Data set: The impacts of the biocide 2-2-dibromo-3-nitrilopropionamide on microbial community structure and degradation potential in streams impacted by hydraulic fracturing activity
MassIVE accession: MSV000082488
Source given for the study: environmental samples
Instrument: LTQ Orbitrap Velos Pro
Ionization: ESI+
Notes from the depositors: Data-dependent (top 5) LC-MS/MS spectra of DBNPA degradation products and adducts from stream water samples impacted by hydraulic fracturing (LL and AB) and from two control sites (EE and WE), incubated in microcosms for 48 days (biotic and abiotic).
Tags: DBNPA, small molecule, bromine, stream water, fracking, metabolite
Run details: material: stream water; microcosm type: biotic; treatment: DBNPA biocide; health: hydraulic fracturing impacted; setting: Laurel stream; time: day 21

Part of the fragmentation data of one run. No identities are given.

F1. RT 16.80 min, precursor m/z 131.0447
- 51.9134 2%
- 66.9471 3%
- 75.1096 2%
- 77.9548 3%
- 81.0019 2%
- 81.9445 3%
- 82.1166 3%
- 85.0322 2%
- 87.0611 2%
- 89.9398 4%
- 102.9481 5%
- 112.9559 100%
- 119.9509 11%
- 122.0577 2%

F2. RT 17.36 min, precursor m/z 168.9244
- 60.0164 4%
- 67.0253 4%
- 97.9106 4%
- 119.9510 22%
- 123.0805 10%
- 125.9737 5%
- 127.0390 18%
- 150.9079 8%
- 150.9145 18%
- 151.0752 17%
- 151.1117 15%
- 151.8567 5%
- 151.8954 7%
- 151.9652 5%
- 152.8993 4%
- 154.1616 5%
- 168.9248 100%

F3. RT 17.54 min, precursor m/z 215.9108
- 55.9193 7%
- 61.0550 6%
- 86.8746 6%
- 98.9833 6%
- 119.9510 24%
- 119.9673 6%
- 121.0284 6%
- 136.0628 12%
- 175.8651 6%
- 183.0248 7%
- 187.0861 10%
- 188.0709 21%
- 197.9011 100%
- 197.9720 12%
- 198.0547 9%
- 203.9256 10%
- 212.0753 6%
- 215.9117 52%

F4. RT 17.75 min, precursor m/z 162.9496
- 64.0954 4%
- 65.0863 5%
- 69.8912 4%
- 84.0755 4%
- 96.9579 3%
- 101.1191 4%
- 119.9508 13%
- 120.0238 5%
- 120.9479 11%
- 129.0222 4%
- 135.9453 14%
- 138.9612 4%
- 145.0648 9%
- 145.9297 100%
- 145.9662 5%
- 146.0684 5%
- 158.9093 5%
- 159.1287 4%

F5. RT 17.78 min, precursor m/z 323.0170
- 175.0026 2%
- 223.0390 8%
- 251.0340 73%
- 267.0288 2%
- 295.0238 98%
- 304.0242 74%
- 305.0277 16%
- 323.0187 100%

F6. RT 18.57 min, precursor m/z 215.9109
- 90.8672 5%
- 95.0045 7%
- 106.9428 5%
- 119.9509 24%
- 136.0630 8%
- 155.1375 5%
- 185.0823 6%
- 187.0861 10%
- 188.0706 23%
- 193.2341 5%
- 196.9297 9%
- 197.1328 7%
- 197.9013 100%
- 197.9722 10%
- 198.0546 13%
- 203.9253 15%
- 212.9303 11%
- 215.9117 49%

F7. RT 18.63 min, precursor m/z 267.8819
- 119.9511 34%
- 136.0618 24%
- 175.0026 100%
- 184.9644 9%
- 187.9764 15%
- 188.9420 68%
- 195.0441 33%
- 196.0758 10%
- 221.9735 27%
- 222.0341 40%
- 223.9538 12%
- 225.9435 16%
- 234.0299 10%
- 240.0652 26%
- 244.8747 15%
- 250.8800 10%
- 250.9679 94%
- 251.9671 32%

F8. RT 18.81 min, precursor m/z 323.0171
- 175.0026 2%
- 223.0392 7%
- 251.0341 57%
- 267.0291 2%
- 295.0239 75%
- 304.0243 59%
- 305.0278 13%
- 323.0189 100%

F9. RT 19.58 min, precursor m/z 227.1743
- 70.0098 3%
- 70.0285 3%
- 81.9255 3%
- 101.1153 3%
- 110.8458 3%
- 119.9509 13%
- 122.0428 3%
- 149.8694 3%
- 151.8220 3%
- 165.9088 3%
- 168.0692 3%
- 169.9301 11%
- 181.9090 3%
- 209.8563 3%
- 209.9254 8%
- 210.1682 100%

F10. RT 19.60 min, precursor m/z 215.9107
- 70.0449 5%
- 74.9248 4%
- 91.8607 6%
- 99.9396 5%
- 100.8944 5%
- 119.9510 14%
- 120.0240 6%
- 121.9215 4%
- 124.8828 4%
- 185.0293 5%
- 187.0862 13%
- 188.0703 14%
- 188.7715 5%
- 196.9305 5%
- 197.9011 100%
- 197.9720 8%
- 198.0551 14%
- 215.9116 43%

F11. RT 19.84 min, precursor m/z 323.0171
- 175.0025 2%
- 223.0392 7%
- 251.0341 64%
- 267.0291 2%
- 295.0240 84%
- 304.0244 71%
- 305.0278 15%
- 323.0189 100%

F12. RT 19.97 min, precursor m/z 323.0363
- 175.0025 3%
- 223.0392 9%
- 251.0341 76%
- 267.0288 2%
- 295.0239 100%
- 304.0242 78%
- 305.0277 17%
- 323.0406 2%

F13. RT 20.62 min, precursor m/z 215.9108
- 91.9145 7%
- 92.9170 7%
- 119.9510 26%
- 120.0228 6%
- 136.0457 7%
- 158.1210 6%
- 171.9298 8%
- 173.9716 7%
- 187.0862 13%
- 188.0706 30%
- 197.9011 100%
- 197.9719 24%
- 198.0556 12%
- 198.9649 9%
- 215.9118 52%

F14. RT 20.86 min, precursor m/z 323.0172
- 175.0026 2%
- 223.0393 7%
- 251.0342 58%
- 267.0292 2%
- 295.0240 79%
- 304.0244 67%
- 305.0279 13%
- 323.0189 100%

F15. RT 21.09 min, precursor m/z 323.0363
- 175.0026 3%
- 223.0393 8%
- 251.0342 75%
- 267.0292 2%
- 295.0240 100%
- 304.0244 79%
- 305.0279 17%

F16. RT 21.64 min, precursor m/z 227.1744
- 79.8959 2%
- 83.0713 3%
- 93.0944 2%
- 100.8856 3%
- 101.1154 4%
- 106.9563 2%
- 115.0130 3%
- 116.9672 2%
- 119.9510 10%
- 169.9301 17%
- 172.8482 3%
- 178.1699 2%
- 187.0490 3%
- 191.1706 2%
- 209.9249 8%
- 210.1683 100%
- 214.7789 3%
- 216.8798 2%

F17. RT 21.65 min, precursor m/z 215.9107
- 51.9094 5%
- 81.1152 5%
- 119.9510 12%
- 136.0053 5%
- 159.0653 19%
- 171.9818 7%
- 174.9571 6%
- 182.0750 7%
- 188.0706 21%
- 193.8995 5%
- 197.9011 100%
- 197.9718 14%
- 198.0554 15%
- 203.9243 8%
- 213.1638 5%
- 215.9116 56%

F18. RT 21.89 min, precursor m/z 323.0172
- 175.0026 2%
- 223.0393 7%
- 251.0342 62%
- 267.0291 2%
- 295.0240 85%
- 304.0244 71%
- 305.0279 15%
- 323.0190 100%

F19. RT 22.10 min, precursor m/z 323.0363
- 175.0026 2%
- 223.0392 9%
- 251.0341 77%
- 267.0291 2%
- 295.0239 100%
- 304.0244 79%
- 305.0277 18%

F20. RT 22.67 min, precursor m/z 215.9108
- 62.9480 5%
- 64.0315 5%
- 92.0018 6%
- 107.8986 5%
- 110.8674 5%
- 115.0978 6%
- 119.9511 15%
- 159.0656 17%
- 160.0231 7%
- 174.9566 8%
- 187.0862 10%
- 188.0704 17%
- 197.9011 100%
- 197.9726 16%
- 198.0550 10%
- 203.9253 10%
- 212.9310 6%
- 215.9118 56%

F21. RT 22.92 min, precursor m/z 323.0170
- 175.0026 2%
- 223.0390 8%
- 251.0340 65%
- 267.0294 2%
- 295.0238 86%
- 304.0242 76%
- 305.0277 15%
- 323.0188 100%

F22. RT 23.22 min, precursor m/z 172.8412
- 83.0489 5%
- 101.0594 2%
- 111.0440 26%
- 119.9511 3%
- 131.0854 3%
- 131.9505 12%
- 145.1016 2%
- 149.9614 4%
- 154.8613 15%
- 155.0703 100%

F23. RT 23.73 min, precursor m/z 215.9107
- 107.8765 7%
- 119.9512 12%
- 120.0234 8%
- 121.0284 10%
- 159.0649 10%
- 160.0231 10%
- 174.9561 13%
- 181.9307 8%
- 187.0865 22%
- 188.0705 23%
- 194.9195 12%
- 196.9303 8%
- 197.9012 100%
- 197.9719 28%
- 198.0553 19%
- 198.9637 12%
- 203.9241 9%
- 215.9118 61%

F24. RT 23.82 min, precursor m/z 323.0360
- 175.0025 3%
- 223.0393 8%
- 251.0341 78%
- 267.0291 2%
- 295.0240 100%
- 304.0244 88%
- 305.0279 19%

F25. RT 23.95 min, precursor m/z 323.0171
- 175.0025 2%
- 223.0392 7%
- 251.0341 61%
- 267.0290 2%
- 295.0239 82%
- 304.0243 72%
- 305.0278 15%
- 323.0189 100%

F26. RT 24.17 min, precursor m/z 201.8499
- 94.0651 4%
- 108.0444 100%
- 109.0478 5%
- 120.9345 3%
- 123.0428 2%
- 174.8399 4%
- 184.0758 10%
- 192.9221 8%

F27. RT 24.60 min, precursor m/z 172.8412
- 83.0490 4%
- 101.0597 3%
- 111.0440 27%
- 119.9509 4%
- 131.0854 2%
- 131.9504 11%
- 145.1011 2%
- 149.9609 4%
- 154.8612 16%
- 155.0703 100%

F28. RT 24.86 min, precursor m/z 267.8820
- 119.9510 16%
- 133.9760 7%
- 136.0621 14%
- 175.0025 100%
- 187.9767 18%
- 188.9419 69%
- 195.0437 34%
- 221.9724 9%
- 222.0337 26%
- 223.9527 10%
- 225.9441 15%
- 226.8650 10%
- 239.0346 15%
- 240.0656 25%
- 249.0659 7%
- 250.8791 8%
- 250.9678 78%
- 251.9674 20%

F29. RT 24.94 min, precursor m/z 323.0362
- 175.0026 2%
- 223.0391 9%
- 251.0340 76%
- 267.0289 2%
- 295.0238 100%
- 304.0242 87%
- 305.0276 20%

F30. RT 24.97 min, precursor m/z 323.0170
- 175.0025 2%
- 223.0391 8%
- 251.0340 64%
- 267.0290 2%
- 295.0238 87%
- 304.0241 78%
- 305.0276 17%
- 323.0187 100%

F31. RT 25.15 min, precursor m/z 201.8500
- 94.0651 4%
- 108.0443 100%
- 109.0476 4%
- 119.9509 4%
- 120.9345 15%
- 123.0427 10%
- 174.8398 29%
- 184.0758 10%
- 192.9220 8%

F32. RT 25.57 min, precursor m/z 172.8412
- 83.0490 3%
- 101.0598 3%
- 111.0440 29%
- 119.9510 3%
- 131.0857 3%
- 131.9504 14%
- 145.1012 4%
- 149.9608 3%
- 153.8538 2%
- 154.8612 22%
- 155.0703 100%

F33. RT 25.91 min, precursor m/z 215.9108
- 95.0672 7%
- 108.0682 10%
- 119.9509 18%
- 120.0239 9%
- 121.0283 11%
- 126.9726 6%
- 136.0631 16%
- 171.9811 7%
- 174.9565 10%
- 187.0860 11%
- 188.0703 20%
- 189.0027 6%
- 197.9013 100%
- 197.9720 20%
- 198.0549 17%
- 204.0073 6%
- 204.1735 8%
- 215.9118 48%

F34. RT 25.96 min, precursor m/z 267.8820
- 103.0487 6%
- 119.9510 11%
- 122.0554 7%
- 136.0618 12%
- 175.0025 100%
- 187.9346 8%
- 187.9763 11%
- 188.9420 60%
- 195.0441 19%
- 221.9725 9%
- 222.0342 18%
- 223.9536 6%
- 240.0649 17%
- 244.8726 9%
- 250.1433 5%
- 250.9678 52%
- 251.0249 6%
- 251.9669 7%

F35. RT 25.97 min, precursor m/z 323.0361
- 175.0025 2%
- 223.0392 9%
- 251.0340 75%
- 267.0291 2%
- 295.0238 100%
- 304.0242 89%
- 305.0276 21%

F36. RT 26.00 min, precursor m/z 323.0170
- 175.0025 2%
- 223.0392 8%
- 251.0341 72%
- 267.0291 2%
- 295.0239 94%
- 304.0243 90%
- 305.0277 19%
- 323.0188 100%

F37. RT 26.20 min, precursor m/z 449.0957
- 193.0209 4%
- 199.8141 4%
- 212.9464 4%
- 250.1547 4%
- 276.9545 4%
- 332.9555 7%
- 342.6775 4%
- 350.0452 5%
- 350.8579 12%
- 378.0394 27%
- 396.0509 9%
- 413.0757 6%
- 416.9788 4%
- 420.0934 5%
- 430.9249 16%
- 430.9884 4%
- 431.0873 100%
- 433.0842 6%

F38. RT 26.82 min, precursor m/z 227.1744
- 100.1123 3%
- 101.1154 2%
- 118.1424 2%
- 119.9508 2%
- 169.9302 4%
- 209.9245 4%
- 210.1682 100%

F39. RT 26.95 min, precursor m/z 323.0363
- 175.0024 3%
- 223.0389 9%
- 251.0339 75%
- 267.0290 2%
- 295.0237 100%
- 304.0241 93%
- 305.0275 21%

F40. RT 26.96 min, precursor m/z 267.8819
- 119.9506 6%
- 175.0025 100%
- 184.9620 5%
- 187.9345 8%
- 187.9763 16%
- 188.9419 66%
- 194.1343 5%
- 195.0442 20%
- 196.0751 13%
- 206.0777 6%
- 222.0339 18%
- 223.9544 7%
- 224.0697 8%
- 239.0344 13%
- 240.0653 21%
- 249.9385 6%
- 250.9679 48%
- 251.9673 13%

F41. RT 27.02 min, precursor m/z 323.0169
- 175.0025 3%
- 223.0391 7%
- 251.0340 68%
- 267.0292 2%
- 295.0238 89%
- 304.0242 90%
- 305.0276 19%
- 323.0187 100%

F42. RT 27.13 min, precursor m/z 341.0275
- 119.9509 3%
- 267.9611 3%
- 323.0190 18%
- 324.0220 100%
- 324.0845 4%
- 324.8796 2%
- 324.9860 10%
- 325.9861 7%

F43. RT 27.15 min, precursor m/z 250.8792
- 119.9510 3%
- 139.0543 15%
- 151.0543 31%
- 153.0700 7%
- 167.0492 18%
- 169.9301 2%
- 175.0026 64%
- 179.0492 88%
- 195.0441 21%
- 207.0441 8%
- 215.0265 3%
- 223.0390 100%
- 223.9403 4%
- 231.8622 22%
- 232.0394 8%
- 232.8698 55%
- 233.0364 9%
- 250.8804 94%

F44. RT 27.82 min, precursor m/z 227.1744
- 57.0631 2%
- 63.9985 2%
- 100.1120 2%
- 101.1154 3%
- 119.9509 5%
- 169.9299 4%
- 184.9639 2%
- 187.1590 2%
- 209.8728 3%
- 209.9249 3%
- 210.1683 100%

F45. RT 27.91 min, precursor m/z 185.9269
- 97.9501 3%
- 119.9507 4%
- 129.9710 5%
- 132.9583 6%
- 134.8692 3%
- 140.9747 8%
- 141.9713 6%
- 142.9429 7%
- 145.1044 4%
- 146.1898 3%
- 153.9112 14%
- 159.9817 4%
- 167.9171 100%
- 169.9063 22%
- 171.9217 14%
- 173.9623 4%
- 181.9173 11%
- 185.9275 58%

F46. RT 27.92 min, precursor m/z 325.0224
- 175.0025 2%
- 224.0425 7%
- 251.0340 10%
- 252.0374 70%
- 253.0400 3%
- 295.0237 6%
- 296.0272 100%
- 297.0292 6%
- 306.0297 11%
- 325.0240 67%

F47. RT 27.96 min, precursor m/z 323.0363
- 175.0025 3%
- 223.0392 9%
- 251.0341 77%
- 267.0291 3%
- 295.0239 100%
- 304.0243 100%
- 305.0278 22%
- 323.0405 3%

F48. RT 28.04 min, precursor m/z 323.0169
- 175.0026 2%
- 223.0391 8%
- 251.0340 63%
- 267.0289 2%
- 295.0239 86%
- 304.0242 86%
- 305.0277 18%
- 323.0188 100%

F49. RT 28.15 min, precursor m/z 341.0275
- 267.9607 3%
- 295.9924 3%
- 323.0186 17%
- 323.0361 3%
- 324.0221 100%
- 324.0844 5%
- 324.8813 2%
- 324.9863 15%
- 325.1420 2%
- 325.9863 9%
- 326.9825 3%

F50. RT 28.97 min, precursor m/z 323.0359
- 175.0025 3%
- 223.0392 9%
- 251.0341 77%
- 267.0290 3%
- 295.0240 100%
- 304.0244 100%
- 305.0278 22%

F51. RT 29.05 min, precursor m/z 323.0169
- 175.0025 2%
- 223.0390 7%
- 251.0340 55%
- 267.0289 2%
- 295.0238 71%
- 304.0241 73%
- 305.0276 16%
- 323.0186 100%

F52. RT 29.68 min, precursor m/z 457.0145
- 323.0188 30%
- 341.0294 100%
- 359.0399 40%
- 384.8820 5%
- 394.9724 5%
- 395.0089 34%
- 396.0119 6%
- 402.8908 4%
- 411.1187 8%
- 412.0667 5%
- 412.1037 9%
- 413.0199 14%
- 415.7165 4%
- 438.3436 8%
- 438.9631 5%
- 438.9974 12%
- 439.1508 5%
- 457.0091 9%

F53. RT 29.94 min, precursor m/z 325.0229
- 224.0425 7%
- 251.0341 10%
- 252.0374 72%
- 268.0322 2%
- 295.0239 6%
- 296.0273 100%
- 306.0299 11%
- 325.0242 86%

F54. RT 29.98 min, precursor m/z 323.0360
- 175.0025 3%
- 223.0391 9%
- 251.0340 72%
- 267.0290 2%
- 295.0239 94%
- 304.0242 100%
- 305.0277 23%

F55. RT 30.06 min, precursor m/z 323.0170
- 175.0025 2%
- 223.0391 7%
- 251.0340 64%
- 267.0290 2%
- 295.0238 85%
- 304.0241 100%
- 305.0276 23%
- 323.0187 91%

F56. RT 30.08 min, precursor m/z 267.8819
- 175.0026 100%
- 185.9786 6%
- 187.9341 3%
- 187.9768 14%
- 188.9420 51%
- 195.0441 28%
- 196.0472 4%
- 196.0755 10%
- 221.9727 4%
- 222.0336 6%
- 225.0257 4%
- 226.8637 3%
- 234.0309 3%
- 239.0335 11%
- 240.0655 26%
- 244.8751 5%
- 250.9677 27%
- 251.9673 6%

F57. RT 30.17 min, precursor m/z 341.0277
- 119.9509 4%
- 243.8840 2%
- 243.9436 3%
- 267.9613 6%
- 295.9930 6%
- 313.0960 2%
- 323.0192 41%
- 323.0369 10%
- 324.0224 100%
- 324.0865 11%
- 324.2650 5%
- 324.8826 3%
- 324.9866 22%
- 325.9865 13%

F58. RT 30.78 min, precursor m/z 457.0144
- 323.0188 28%
- 341.0292 100%
- 359.0399 37%
- 384.8788 5%
- 394.9717 4%
- 395.0085 33%
- 396.0123 6%
- 402.8904 4%
- 411.1189 11%
- 412.0654 3%
- 412.1033 13%
- 413.0197 11%
- 438.3421 9%
- 438.9619 5%
- 438.9967 8%
- 439.1497 5%
- 440.1347 4%
- 457.0094 6%

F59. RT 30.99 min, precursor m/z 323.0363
- 175.0026 3%
- 223.0392 8%
- 251.0341 65%
- 267.0292 2%
- 295.0239 85%
- 304.0243 100%
- 305.0278 21%

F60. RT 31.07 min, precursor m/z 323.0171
- 175.0025 2%
- 223.0392 7%
- 251.0341 62%
- 295.0239 81%
- 304.0243 100%
- 305.0278 21%
- 323.0189 99%
